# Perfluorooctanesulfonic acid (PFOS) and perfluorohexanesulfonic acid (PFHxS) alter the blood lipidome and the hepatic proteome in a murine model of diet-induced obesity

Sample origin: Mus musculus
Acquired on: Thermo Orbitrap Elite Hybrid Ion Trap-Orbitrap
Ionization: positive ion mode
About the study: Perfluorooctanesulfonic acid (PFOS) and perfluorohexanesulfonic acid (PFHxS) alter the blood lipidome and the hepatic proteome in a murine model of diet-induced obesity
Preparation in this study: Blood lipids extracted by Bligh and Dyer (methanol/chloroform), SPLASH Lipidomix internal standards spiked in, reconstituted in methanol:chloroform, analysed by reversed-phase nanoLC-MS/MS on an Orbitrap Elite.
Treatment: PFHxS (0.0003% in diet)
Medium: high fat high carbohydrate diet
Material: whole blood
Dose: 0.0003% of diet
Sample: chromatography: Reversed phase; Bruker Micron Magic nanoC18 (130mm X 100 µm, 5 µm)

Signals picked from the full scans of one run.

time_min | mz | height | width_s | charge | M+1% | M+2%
36.62 | 409.176 | 1.4e6 | 16 | 1 | 21 | 2
36.68 | 453.173 | 9.0e4 | 17 | - | - | -
36.76 | 437.194 | 1.8e5 | 16 | 1 | 22 | -
36.76 | 415.211 | 6.8e4 | 16 | 1 | 16 | -
37.06 | 539.209 | 8.9e5 | 15 | 1 | 27 | 4
37.06 | 534.254 | 2.0e5 | 15 | 1 | 19 | -
37.06 | 517.228 | 1.1e5 | 12 | - | - | -
37.18 | 359.239 | 7.7e4 | 14 | - | - | -
37.18 | 599.266 | 4.6e4 | 14 | 1 | 24 | -
37.18 | 489.070 | 3.9e4 | 41 | 1 | 26 | 13
37.37 | 506.360 | 5.9e4 | 131 | - | - | -
37.54 | 413.074 | 2.3e5 | 19 | 1 | 21 | 12
37.61 | 625.245 | 1.4e5 | 14 | 1 | 24 | 4
37.61 | 620.290 | 3.8e4 | 10 | - | - | -
37.75 | 524.371 | 1.5e5 | 153 | 1 | 18 | 3
37.75 | 760.584 | 5.6e4 | 175 | 1 | 39 | 9
37.75 | 758.568 | 4.1e4 | 178 | 1 | 45 | -
37.75 | 782.567 | 3.8e4 | 178 | 1 | 45 | -
37.75 | 357.278 | 3.8e4 | 16 | 1 | 17 | -
37.75 | 734.568 | 3.6e4 | 178 | 1 | 42 | 10
37.94 | 359.028 | 1.3e5 | 177 | - | - | -
38.07 | 352.340 | 6.5e4 | 97 | - | - | -
38.09 | 394.162 | 4.5e4 | 14 | 1 | 15 | 6
38.09 | 405.222 | 3.8e4 | 62 | 1 | 26 | 3
38.51 | 487.092 | 2.2e5 | 19 | 1 | 32 | 16
38.98 | 488.092 | 6.0e4 | 11 | - | - | -
39.15 | 577.133 | 5.9e4 | 13 | 1 | 26 | 5
39.39 | 485.112 | 1.2e6 | 31 | 1 | 44 | 23
39.46 | 412.095 | 3.8e5 | 30 | - | - | -
39.46 | 413.091 | 2.0e5 | 30 | 1 | 11 | -
39.46 | 389.112 | 4.1e4 | 16 | 1 | 17 | 14
39.64 | 554.176 | 3.9e4 | 8 | - | - | -
39.73 | 559.131 | 1.1e6 | 27 | 1 | 50 | 30
39.73 | 373.099 | 4.5e5 | 40 | 1 | 13 | 4
39.73 | 519.138 | 1.2e5 | 37 | 1 | 31 | -
39.73 | 402.358 | 4.0e4 | 16 | 1 | 19 | -
40.12 | 554.175 | 5.0e4 | 20 | 1 | 37 | 24
40.40 | 561.111 | 1.4e5 | 13 | 1 | 37 | 22
40.40 | 633.149 | 4.2e4 | 67 | 1 | 45 | 27
40.53 | 352.340 | 9.9e4 | 71 | - | - | -
40.62 | 411.094 | 4.8e4 | 21 | 1 | 18 | -
41.15 | 445.120 | 9.1e5 | 12 | 1 | 42 | 23
41.15 | 486.113 | 3.1e5 | 17 | - | - | -
41.15 | 487.110 | 1.6e5 | 17 | 1 | 15 | 5
41.15 | 463.131 | 1.6e5 | 8 | 1 | 24 | 14
41.15 | 889.231 | 6.3e4 | 29 | 1 | 79 | 61
41.30 | 469.081 | 5.9e4 | 23 | 1 | 24 | 16
41.37 | 416.038 | 3.5e5 | 29 | - | - | -
41.37 | 352.340 | 3.1e5 | 26 | 1 | 13 | 1
41.37 | 504.108 | 2.6e5 | 23 | - | - | -
41.37 | 417.034 | 2.0e5 | 29 | 1 | 17 | -
41.37 | 505.104 | 1.3e5 | 23 | - | - | -
41.37 | 490.056 | 1.1e5 | 27 | - | - | -
41.37 | 491.052 | 5.9e4 | 27 | - | - | -
41.37 | 402.964 | 4.3e4 | 29 | 1 | 22 | -
41.37 | 633.148 | 4.0e4 | 23 | 1 | 43 | 26
41.72 | 637.304 | 6.4e4 | 13 | 1 | 31 | 6
41.97 | 469.313 | 5.9e4 | 11 | 1 | 20 | -
42.13 | 503.107 | 1.2e6 | 21 | 1 | 45 | 24
42.13 | 373.099 | 8.0e5 | 28 | - | - | -
42.13 | 559.131 | 5.5e5 | 30 | 1 | 33 | 17
42.13 | 489.055 | 4.7e5 | 29 | 1 | 30 | 16
42.13 | 352.340 | 3.8e5 | 28 | 1 | 11 | 2
42.13 | 359.028 | 3.8e5 | 26 | - | - | -
42.13 | 400.985 | 3.4e5 | 36 | 1 | 22 | 16
42.13 | 963.250 | 2.6e5 | 15 | 1 | 86 | 77
42.13 | 519.138 | 2.0e5 | 21 | 1 | 32 | 19
42.13 | 815.213 | 1.9e5 | 15 | 1 | 76 | 51
42.13 | 475.003 | 1.9e5 | 28 | 1 | 28 | 20
42.13 | 1111.287 | 1.7e5 | 15 | 1 | 110 | 101
42.13 | 1038.269 | 1.4e5 | 15 | 1 | 84 | 53
42.13 | 1037.269 | 1.4e5 | 15 | - | - | -
42.13 | 563.073 | 1.2e5 | 26 | 1 | 45 | 24
42.13 | 374.097 | 1.0e5 | 21 | 1 | 6 | 3
42.13 | 577.125 | 1.0e5 | 15 | 1 | 46 | 28
42.13 | 889.231 | 9.5e4 | 15 | 1 | 84 | 65
42.13 | 1185.306 | 9.0e4 | 15 | 1 | 112 | -
42.13 | 418.996 | 8.4e4 | 15 | 1 | 23 | 16
42.13 | 549.021 | 6.1e4 | 28 | 1 | 44 | 27
42.13 | 360.026 | 5.7e4 | 23 | - | - | -
42.13 | 367.992 | 5.3e4 | 15 | 1 | 20 | 11
42.13 | 741.193 | 5.0e4 | 15 | 1 | 60 | 45
42.13 | 361.024 | 5.0e4 | 23 | 1 | 14 | 8
42.13 | 593.156 | 4.5e4 | 24 | 1 | 41 | 24
42.13 | 505.087 | 4.4e4 | 17 | 1 | 32 | 27
42.13 | 565.565 | 4.1e4 | 15 | 1 | 38 | 8
43.09 | 367.992 | 4.3e4 | 52 | - | - | -
43.16 | 709.147 | 5.3e4 | 24 | 1 | 54 | 36
43.23 | 469.081 | 1.0e5 | 23 | 1 | 21 | 16
43.47 | 352.340 | 4.9e5 | 27 | 1 | 14 | 1
43.47 | 565.566 | 1.3e5 | 22 | 1 | 31 | 6
43.47 | 430.388 | 5.7e4 | 25 | - | - | -
43.47 | 639.627 | 4.2e4 | 22 | 1 | 45 | 9
43.47 | 353.267 | 3.8e4 | 15 | 1 | 16 | -
43.47 | 760.583 | 3.8e4 | 22 | 1 | 49 | 11
43.86 | 543.099 | 6.4e4 | 39 | 1 | 30 | -
44.50 | 355.070 | 1.9e7 | 36 | 1 | 35 | 24
44.50 | 445.120 | 1.9e6 | 22 | 1 | 41 | 21
44.50 | 633.150 | 1.1e6 | 42 | 1 | 53 | 30
44.50 | 373.099 | 8.7e5 | 20 | 1 | 12 | 4
44.50 | 577.126 | 2.5e5 | 22 | 1 | 39 | 23
44.50 | 593.157 | 2.2e5 | 20 | 1 | 40 | 24
44.50 | 359.063 | 1.6e5 | 32 | 1 | 5 | 3
44.50 | 628.194 | 1.1e5 | 22 | 1 | 42 | 26
44.70 | 417.034 | 2.3e5 | 201 | - | - | -
44.70 | 430.388 | 7.5e4 | 46 | 1 | 23 | 3
44.70 | 369.352 | 3.9e4 | 46 | 1 | 24 | -
45.06 | 543.099 | 1.9e5 | 42 | - | - | -
45.19 | 352.340 | 5.7e5 | 51 | 1 | 16 | 2
45.19 | 489.055 | 5.2e5 | 55 | 1 | 34 | 19
45.19 | 565.566 | 2.4e5 | 46 | 1 | 29 | 5
45.19 | 475.003 | 1.7e5 | 51 | - | - | -
45.19 | 783.165 | 7.3e4 | 21 | 1 | 75 | 43
45.19 | 760.583 | 3.8e4 | 46 | - | - | -
45.26 | 416.037 | 4.1e5 | 203 | - | - | -
45.26 | 400.985 | 2.8e5 | 197 | - | - | -
45.33 | 359.028 | 5.1e5 | 25 | - | - | -
45.69 | 543.099 | 5.2e5 | 21 | 1 | 37 | 19
45.69 | 653.123 | 4.9e4 | 29 | - | - | -
45.75 | 685.185 | 6.1e4 | 17 | - | - | -
45.89 | 483.133 | 9.7e4 | 25 | 1 | 27 | 17
45.89 | 353.343 | 6.3e4 | 41 | - | - | -
45.96 | 521.117 | 3.0e5 | 33 | 1 | 33 | 18
46.16 | 505.105 | 7.6e5 | 54 | 1 | 22 | 5
46.16 | 1003.242 | 3.1e5 | 49 | 1 | 89 | 78
46.16 | 565.566 | 2.0e5 | 37 | 1 | 30 | 5
46.16 | 855.204 | 1.6e5 | 33 | 1 | 69 | 52
46.16 | 537.534 | 5.6e4 | 20 | 1 | 31 | -
46.16 | 760.583 | 5.1e4 | 20 | 1 | 39 | 13
46.16 | 734.567 | 3.6e4 | 20 | 1 | 45 | -
46.23 | 963.250 | 7.5e5 | 16 | 1 | 92 | 83
46.23 | 1111.287 | 3.5e5 | 16 | 1 | 107 | 105
46.23 | 1037.268 | 3.4e5 | 16 | 1 | 101 | 90
46.23 | 889.231 | 3.0e5 | 16 | 1 | 79 | 60
46.23 | 815.212 | 2.6e5 | 16 | 1 | 68 | 60
46.23 | 1185.305 | 2.2e5 | 16 | 1 | 107 | 107
46.23 | 577.125 | 2.1e5 | 16 | 1 | 41 | 24
46.23 | 741.194 | 2.0e5 | 16 | 1 | 61 | 44
46.23 | 685.186 | 1.5e5 | 16 | 1 | 53 | 37
46.23 | 1078.261 | 1.2e5 | 20 | 1 | 83 | 52
46.23 | 929.223 | 1.2e5 | 20 | 1 | 78 | 62
46.23 | 781.186 | 1.2e5 | 20 | 1 | 63 | 42
46.23 | 480.206 | 1.1e5 | 16 | 1 | 20 | 12
46.23 | 1151.279 | 1.1e5 | 20 | 1 | 112 | 98
46.23 | 1077.260 | 1.1e5 | 20 | - | - | -
46.23 | 998.286 | 1.0e5 | 16 | 1 | 80 | 74
46.23 | 1259.324 | 8.6e4 | 16 | 1 | 117 | -
46.23 | 418.995 | 8.0e4 | 16 | 1 | 23 | 19
46.23 | 637.092 | 7.0e4 | 20 | 1 | 58 | 39
46.23 | 549.021 | 6.7e4 | 54 | - | - | -
46.23 | 725.162 | 6.4e4 | 16 | 1 | 54 | 35
46.23 | 1225.297 | 6.1e4 | 16 | 1 | 113 | -
46.23 | 593.156 | 5.5e4 | 16 | 1 | 45 | 28
46.23 | 505.087 | 5.3e4 | 16 | - | - | -
46.23 | 601.308 | 5.2e4 | 33 | 1 | 48 | 14
46.23 | 1147.324 | 5.2e4 | 16 | 1 | 93 | 58
46.23 | 850.249 | 5.2e4 | 16 | 1 | 71 | 57
46.23 | 579.105 | 5.2e4 | 16 | 1 | 46 | 28
46.23 | 947.218 | 5.0e4 | 16 | 1 | 91 | 71
46.23 | 1072.305 | 4.7e4 | 16 | 1 | 95 | 95
46.23 | 527.159 | 4.6e4 | 16 | 1 | 28 | 17
46.23 | 1146.324 | 4.5e4 | 16 | - | - | -
46.23 | 924.268 | 4.0e4 | 16 | 1 | 83 | 79
46.23 | 776.230 | 4.0e4 | 16 | 1 | 75 | 50
46.23 | 633.148 | 3.9e4 | 20 | 1 | 47 | 25
46.23 | 727.142 | 3.8e4 | 16 | 1 | 49 | 39
46.72 | 685.186 | 1.4e5 | 29 | 1 | 56 | -
46.72 | 381.298 | 8.9e4 | 17 | 1 | 17 | -
46.72 | 653.123 | 4.1e4 | 25 | 1 | 51 | 39
46.93 | 758.220 | 2.1e5 | 38 | - | - | -
46.93 | 1003.241 | 1.9e5 | 29 | - | - | -
46.93 | 1077.260 | 1.8e5 | 21 | 1 | 97 | 84
46.93 | 1151.278 | 1.2e5 | 29 | 1 | 99 | 86
46.93 | 781.185 | 1.2e5 | 34 | 1 | 71 | 44
46.93 | 760.217 | 9.8e4 | 38 | - | - | -
46.93 | 763.175 | 9.0e4 | 25 | 1 | 54 | 41
46.93 | 1225.297 | 7.6e4 | 29 | 1 | 106 | 110
46.93 | 1072.304 | 6.2e4 | 34 | 1 | 100 | 82
46.93 | 537.534 | 5.4e4 | 34 | - | - | -
46.93 | 727.160 | 3.8e4 | 34 | - | - | -
47.33 | 429.089 | 2.1e7 | 32 | 1 | 43 | 30
47.33 | 355.070 | 1.2e7 | 32 | 1 | 36 | 21
47.33 | 373.098 | 7.4e5 | 32 | - | - | -
47.33 | 433.082 | 2.8e5 | 32 | 1 | 12 | 4
47.33 | 359.063 | 9.9e4 | 32 | 1 | 7 | -
47.33 | 374.097 | 9.1e4 | 20 | - | - | -
47.33 | 449.113 | 7.9e4 | 20 | 1 | 18 | -
47.33 | 463.130 | 6.4e4 | 20 | 1 | 29 | 20
47.40 | 445.120 | 6.9e6 | 28 | 1 | 44 | 26
47.40 | 707.168 | 4.6e6 | 20 | 1 | 64 | 49
47.40 | 667.176 | 1.5e6 | 24 | 1 | 60 | 37
47.40 | 359.028 | 1.4e6 | 20 | 1 | 22 | 16
47.40 | 702.213 | 1.0e6 | 20 | 1 | 59 | 37
47.40 | 651.144 | 9.0e5 | 20 | 1 | 50 | 33
47.40 | 685.186 | 1.4e5 | 24 | 1 | 54 | 39
47.40 | 373.103 | 5.6e4 | 41 | - | - | -
47.40 | 723.141 | 5.2e4 | 16 | 1 | 54 | 30
47.47 | 519.138 | 4.8e5 | 20 | 1 | 34 | 16
47.47 | 1111.286 | 3.9e5 | 34 | 1 | 105 | 98
47.47 | 1185.304 | 2.4e5 | 34 | 1 | 116 | -
47.47 | 579.105 | 8.0e4 | 42 | - | - | -
47.47 | 999.286 | 6.8e4 | 46 | - | - | -
47.47 | 727.142 | 5.0e4 | 34 | 1 | 72 | -
47.47 | 947.218 | 4.1e4 | 38 | 1 | 92 | -
47.54 | 963.249 | 5.3e5 | 38 | 1 | 86 | 73
47.54 | 595.136 | 4.6e5 | 29 | 1 | 41 | 24
47.54 | 1003.241 | 1.3e5 | 38 | 1 | 94 | 77
47.54 | 1259.323 | 1.1e5 | 34 | 1 | 116 | -
47.54 | 1225.297 | 6.3e4 | 34 | 1 | 111 | 97
47.54 | 818.210 | 5.7e4 | 42 | 1 | 48 | 15
47.54 | 1220.341 | 3.9e4 | 34 | 1 | 116 | 108
47.68 | 931.222 | 8.4e5 | 42 | 1 | 48 | -
47.68 | 618.118 | 3.0e5 | 38 | 1 | 53 | -
47.68 | 873.200 | 2.8e5 | 42 | 1 | 77 | 64
47.68 | 1151.278 | 1.0e5 | 34 | 1 | 96 | -
47.68 | 1146.323 | 6.4e4 | 34 | 1 | 99 | 88
47.68 | 1000.285 | 6.0e4 | 42 | - | - | -
47.68 | 766.173 | 4.4e4 | 42 | - | - | -
47.68 | 877.196 | 4.4e4 | 38 | - | - | -
47.68 | 929.264 | 3.8e4 | 38 | - | - | -
48.31 | 543.136 | 3.7e4 | 50 | 1 | 36 | 22
48.59 | 857.184 | 1.6e5 | 29 | 1 | 68 | 48
48.59 | 852.229 | 3.9e4 | 25 | 1 | 63 | -
48.66 | 1078.261 | 5.0e5 | 53 | 1 | 96 | 54
48.66 | 1072.305 | 3.3e5 | 53 | 1 | 97 | 95
48.66 | 763.176 | 2.5e5 | 57 | 1 | 72 | 45
48.66 | 607.391 | 1.3e5 | 112 | 1 | 37 | 9
48.66 | 1005.241 | 9.6e4 | 49 | 1 | 62 | 28
48.66 | 1151.278 | 8.5e4 | 49 | 1 | 91 | 86
48.66 | 998.286 | 8.2e4 | 57 | - | - | -
48.66 | 1146.323 | 5.2e4 | 61 | 1 | 111 | 101
48.66 | 1225.297 | 4.4e4 | 53 | 1 | 121 | -
48.73 | 663.453 | 1.3e6 | 57 | 1 | 39 | 8
48.73 | 764.573 | 6.8e5 | 33 | 1 | 50 | 13
48.73 | 401.342 | 1.3e5 | 29 | 1 | 27 | -
48.73 | 537.535 | 7.4e4 | 128 | 1 | 34 | -
48.73 | 565.566 | 6.2e4 | 81 | - | - | -
48.73 | 908.236 | 4.5e4 | 53 | 1 | 75 | 63
48.73 | 551.328 | 3.8e4 | 108 | - | - | -
48.80 | 685.434 | 1.2e5 | 45 | 1 | 48 | 13
49.00 | 617.118 | 1.5e6 | 44 | 1 | 51 | 30
49.00 | 601.177 | 4.5e4 | 49 | 1 | 38 | 27
49.14 | 616.139 | 1.4e5 | 48 | - | - | -
49.14 | 617.135 | 8.7e4 | 48 | 1 | 36 | -
49.14 | 636.162 | 3.8e4 | 53 | 1 | 54 | 36
49.20 | 595.137 | 8.0e5 | 61 | 1 | 43 | 26
49.20 | 400.985 | 4.4e5 | 111 | 1 | 21 | -
49.20 | 650.178 | 7.9e4 | 53 | 1 | 49 | 28
49.27 | 578.127 | 1.5e6 | 102 | 1 | 56 | -
49.27 | 505.088 | 1.4e5 | 24 | 1 | 36 | -
49.33 | 612.164 | 4.1e5 | 36 | 1 | 46 | 28
49.47 | 352.340 | 5.6e5 | 35 | 1 | 14 | 1
49.47 | 358.066 | 4.0e5 | 51 | - | - | -
49.53 | 355.070 | 1.4e7 | 67 | 1 | 36 | 21
49.53 | 359.063 | 9.6e4 | 67 | 1 | 12 | -
49.53 | 369.122 | 6.8e4 | 51 | 1 | 20 | -
49.53 | 374.097 | 6.5e4 | 55 | - | - | -
49.53 | 433.089 | 5.0e4 | 55 | - | - | -
49.60 | 489.056 | 9.4e5 | 107 | 1 | 31 | 18
49.60 | 566.071 | 4.5e4 | 109 | - | - | -
49.67 | 475.003 | 2.4e5 | 134 | - | - | -
49.73 | 503.108 | 2.4e7 | 35 | 1 | 50 | 36
49.73 | 429.089 | 2.1e7 | 43 | 1 | 43 | 28
49.73 | 446.120 | 1.7e6 | 27 | - | - | -
49.73 | 416.037 | 1.6e6 | 43 | - | - | -
49.73 | 417.034 | 9.5e5 | 47 | - | - | -
49.73 | 373.098 | 5.4e5 | 47 | - | - | -
49.73 | 507.100 | 4.8e5 | 31 | 1 | 19 | -
49.73 | 367.992 | 2.9e5 | 78 | - | - | -
49.73 | 433.082 | 2.7e5 | 43 | 1 | 13 | 4
49.79 | 519.139 | 2.8e6 | 43 | 1 | 45 | 21
49.79 | 523.133 | 3.8e4 | 43 | - | - | -
49.85 | 369.989 | 4.7e4 | 51 | - | - | -
49.85 | 413.057 | 3.7e4 | 97 | 1 | 38 | -
49.92 | 741.196 | 2.9e7 | 27 | 1 | 73 | 58
49.92 | 781.188 | 2.1e7 | 39 | 1 | 74 | 61
49.92 | 776.233 | 7.4e6 | 50 | 1 | 73 | 54
49.92 | 725.165 | 5.3e6 | 27 | 1 | 67 | 46
49.92 | 415.037 | 4.6e6 | 63 | - | - | -
49.92 | 577.126 | 3.0e6 | 102 | - | - | -
49.92 | 359.028 | 2.4e6 | 93 | 1 | 18 | 12
49.92 | 593.158 | 2.1e6 | 43 | 1 | 41 | 27
49.92 | 780.228 | 5.5e5 | 50 | - | - | -
49.92 | 667.176 | 4.5e5 | 42 | 1 | 53 | 34
49.92 | 563.074 | 4.1e5 | 130 | 1 | 44 | 24
49.92 | 521.118 | 3.2e5 | 65 | 1 | 34 | 20
49.92 | 1260.326 | 2.7e5 | 35 | 1 | 91 | 63
49.92 | 580.124 | 2.4e5 | 98 | 1 | 29 | 10
49.92 | 764.574 | 2.4e5 | 19 | 1 | 56 | -
49.92 | 418.995 | 2.1e5 | 107 | 1 | 28 | -
49.92 | 373.080 | 2.0e5 | 75 | 1 | 16 | 14
49.92 | 447.100 | 1.9e5 | 89 | - | - | -
49.92 | 579.106 | 1.8e5 | 89 | 1 | 42 | 30
49.92 | 653.125 | 1.6e5 | 46 | 1 | 51 | -
49.92 | 418.033 | 1.5e5 | 59 | - | - | -
49.92 | 431.068 | 1.4e5 | 57 | 1 | 29 | 22
49.92 | 797.161 | 1.3e5 | 50 | 1 | 72 | -
49.92 | 549.022 | 1.1e5 | 118 | 1 | 45 | 33
49.92 | 557.152 | 1.0e5 | 27 | 1 | 39 | 23
49.92 | 382.044 | 9.6e4 | 85 | - | - | -
49.92 | 860.326 | 8.7e4 | 27 | 1 | 73 | 52
49.92 | 684.203 | 8.4e4 | 46 | 1 | 56 | -
49.92 | 711.112 | 8.2e4 | 58 | - | - | -
49.92 | 669.156 | 8.1e4 | 42 | 1 | 64 | 33
49.92 | 476.003 | 7.9e4 | 134 | - | - | -
49.92 | 389.112 | 7.9e4 | 39 | 1 | 27 | -
49.92 | 832.295 | 7.4e4 | 27 | 1 | 63 | 47
49.92 | 402.981 | 6.9e4 | 122 | 1 | 27 | -
49.92 | 402.964 | 6.6e4 | 103 | - | - | -
49.92 | 712.112 | 6.1e4 | 50 | 1 | 61 | -
49.92 | 399.005 | 5.8e4 | 67 | - | - | -
49.92 | 419.030 | 5.7e4 | 63 | - | - | -
49.92 | 449.096 | 5.3e4 | 69 | - | - | -
49.92 | 492.052 | 5.3e4 | 91 | - | - | -
49.92 | 623.040 | 5.2e4 | 118 | 1 | 55 | -
49.92 | 507.109 | 5.2e4 | 24 | - | - | -
49.92 | 817.257 | 4.9e4 | 35 | - | - | -
49.92 | 433.047 | 4.7e4 | 61 | 1 | 45 | -
49.92 | 814.284 | 4.6e4 | 28 | - | - | -
49.92 | 800.232 | 4.6e4 | 35 | 1 | 53 | -
49.92 | 639.073 | 4.5e4 | 42 | - | - | -
49.92 | 766.158 | 4.5e4 | 46 | - | - | -
49.92 | 713.092 | 3.7e4 | 54 | - | - | -
49.92 | 1335.343 | 3.7e4 | 39 | 1 | 91 | 60
49.92 | 534.970 | 3.7e4 | 94 | - | - | -
49.99 | 1037.269 | 6.3e6 | 35 | 1 | 101 | 95
49.99 | 963.250 | 1.5e6 | 42 | 1 | 94 | 77
49.99 | 815.214 | 1.3e6 | 39 | 1 | 64 | 53
49.99 | 651.145 | 1.2e6 | 50 | 1 | 49 | 34
49.99 | 1111.287 | 9.8e5 | 35 | 1 | 97 | 91
49.99 | 1185.306 | 5.5e5 | 35 | 1 | 110 | 105
49.99 | 615.139 | 4.7e5 | 54 | 1 | 48 | 34
49.99 | 1021.238 | 3.3e5 | 35 | 1 | 94 | 84
49.99 | 799.182 | 3.1e5 | 39 | 1 | 70 | 49
49.99 | 637.093 | 2.1e5 | 66 | 1 | 51 | 28
49.99 | 1259.325 | 2.1e5 | 35 | - | - | -
49.99 | 947.219 | 1.3e5 | 39 | 1 | 87 | 68
49.99 | 1225.298 | 1.2e5 | 46 | 1 | 118 | -
49.99 | 541.120 | 7.6e4 | 89 | 1 | 44 | -
49.99 | 1157.400 | 7.4e4 | 31 | 1 | 76 | 50
49.99 | 949.197 | 6.6e4 | 46 | 1 | 83 | -
49.99 | 478.190 | 6.4e4 | 70 | 1 | 31 | -
49.99 | 1156.399 | 5.6e4 | 31 | - | - | -
49.99 | 362.024 | 5.6e4 | 89 | - | - | -
49.99 | 368.991 | 5.3e4 | 73 | - | - | -
49.99 | 765.156 | 4.7e4 | 50 | - | - | -
49.99 | 358.071 | 4.1e4 | 69 | - | - | -
49.99 | 565.054 | 4.0e4 | 97 | - | - | -
49.99 | 804.263 | 3.8e4 | 27 | 1 | 63 | -
50.04 | 763.177 | 8.0e5 | 46 | 1 | 67 | 45
50.04 | 1008.362 | 9.3e4 | 39 | 1 | 92 | 77
50.04 | 477.000 | 5.4e4 | 130 | 1 | 48 | -
50.04 | 785.130 | 4.7e4 | 54 | 1 | 66 | 52
50.04 | 1095.256 | 3.9e4 | 35 | 1 | 107 | 92
50.04 | 795.220 | 3.9e4 | 50 | 1 | 79 | -
50.11 | 889.233 | 1.9e7 | 46 | 1 | 85 | 79
50.11 | 1077.261 | 1.7e6 | 42 | 1 | 102 | 92
50.11 | 873.202 | 1.6e6 | 46 | 1 | 81 | 60
50.11 | 855.206 | 5.1e5 | 46 | 1 | 72 | 52
50.11 | 1003.243 | 5.0e5 | 46 | 1 | 88 | 72
50.11 | 1151.279 | 2.6e5 | 42 | 1 | 101 | 89
50.11 | 801.161 | 1.1e5 | 46 | 1 | 59 | 51
50.11 | 727.144 | 9.8e4 | 50 | - | - | -
50.11 | 1221.344 | 8.5e4 | 46 | 1 | 75 | 62
50.11 | 841.154 | 7.8e4 | 50 | - | - | -
50.11 | 728.144 | 7.6e4 | 46 | - | - | -
50.11 | 853.248 | 6.4e4 | 50 | 1 | 61 | -
50.11 | 910.235 | 6.2e4 | 46 | 1 | 55 | -
50.11 | 655.121 | 6.0e4 | 54 | 1 | 41 | -
50.11 | 1299.317 | 5.7e4 | 39 | 1 | 98 | 102
50.11 | 769.170 | 5.0e4 | 42 | 1 | 36 | -
50.11 | 420.992 | 4.4e4 | 130 | - | - | -
50.11 | 1334.345 | 4.0e4 | 39 | - | - | -
50.11 | 989.190 | 3.9e4 | 39 | 1 | 77 | 67
50.18 | 929.225 | 9.4e6 | 46 | 1 | 89 | 79
50.18 | 758.222 | 4.1e6 | 50 | 1 | 71 | 48
50.18 | 1072.306 | 8.0e5 | 50 | 1 | 103 | 90
50.18 | 707.169 | 1.2e5 | 50 | 1 | 61 | -
50.18 | 1146.324 | 1.2e5 | 46 | 1 | 101 | 94
50.18 | 767.136 | 1.1e5 | 42 | 1 | 61 | 43
50.18 | 762.181 | 9.9e4 | 46 | - | - | -
50.18 | 914.194 | 7.5e4 | 46 | 1 | 63 | -
50.18 | 908.237 | 7.1e4 | 50 | - | - | -
50.18 | 913.193 | 6.9e4 | 50 | - | - | -
50.18 | 1220.343 | 6.3e4 | 46 | - | - | -
50.18 | 448.099 | 5.1e4 | 89 | - | - | -
50.18 | 1302.319 | 4.1e4 | 42 | 1 | 78 | -
50.18 | 702.214 | 4.0e4 | 50 | - | - | -
50.25 | 998.287 | 2.7e5 | 46 | 1 | 83 | 71
50.25 | 729.142 | 6.1e4 | 42 | 1 | 42 | -
50.25 | 691.137 | 4.6e4 | 89 | - | - | -
50.25 | 982.256 | 3.9e4 | 42 | 1 | 97 | 66
50.31 | 924.270 | 5.0e6 | 46 | 1 | 86 | 75
50.31 | 850.251 | 2.1e5 | 50 | 1 | 72 | 61
50.31 | 842.154 | 6.2e4 | 50 | 1 | 76 | 38
50.31 | 945.198 | 6.1e4 | 50 | 1 | 84 | 70
50.31 | 751.195 | 4.5e4 | 58 | 1 | 55 | -
50.31 | 987.211 | 3.7e4 | 46 | 1 | 85 | 60
50.38 | 610.184 | 3.9e6 | 90 | 1 | 50 | 29
50.38 | 929.264 | 3.1e5 | 50 | - | - | -
